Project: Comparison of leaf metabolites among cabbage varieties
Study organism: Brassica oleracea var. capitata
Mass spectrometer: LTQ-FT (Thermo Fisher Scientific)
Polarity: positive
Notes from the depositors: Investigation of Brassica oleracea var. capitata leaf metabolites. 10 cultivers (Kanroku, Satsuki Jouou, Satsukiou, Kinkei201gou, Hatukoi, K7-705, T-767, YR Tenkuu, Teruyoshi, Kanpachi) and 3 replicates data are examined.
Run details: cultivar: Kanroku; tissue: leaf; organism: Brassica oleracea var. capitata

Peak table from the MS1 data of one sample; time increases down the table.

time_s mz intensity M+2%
3307 641.289 1.2e4 -
3308 1080.221 3.1e4 -
3308 818.897 2.2e4 -
3308 541.949 1.7e4 -
3308 379.045 1.6e4 -
3310 641.271 4.6e4 -
3310 378.046 4.1e4 -
3310 376.021 3.4e4 -
3310 609.314 2.4e4 -
3310 657.266 2.4e4 -
3310 1362.769 2.2e4 -
3310 540.629 1.9e4 -
3310 1102.637 1.8e4 -
3310 307.989 1.5e4 -
3310 235.185 1.3e4 -
3310 1102.772 9.7e3 -
3310 1101.557 9.6e3 -
3311 834.409 3.0e4 -
3313 818.370 1.3e4 -
3314 265.953 1.8e4 -
3318 308.997 1.1e4 -
3322 1361.715 6.9e3 -
3325 810.840 4.4e4 -
3325 312.998 4.2e4 -
3325 534.937 2.4e4 -
3325 609.229 2.4e4 -
3325 309.986 1.9e4 -
3325 269.948 1.8e4 -
3325 313.992 1.5e4 -
3325 535.272 1.1e4 -
3325 611.267 1.1e4 -
3325 819.920 8.7e3 -
3325 810.803 6.8e3 -
3325 829.892 6.7e3 -
3327 223.537 7.9e3 -
3329 1335.873 6.7e3 -
3330 309.986 8.9e3 -
3330 843.455 6.5e3 -
3332 1280.557 6.4e3 -
3336 812.403 1.6e4 -
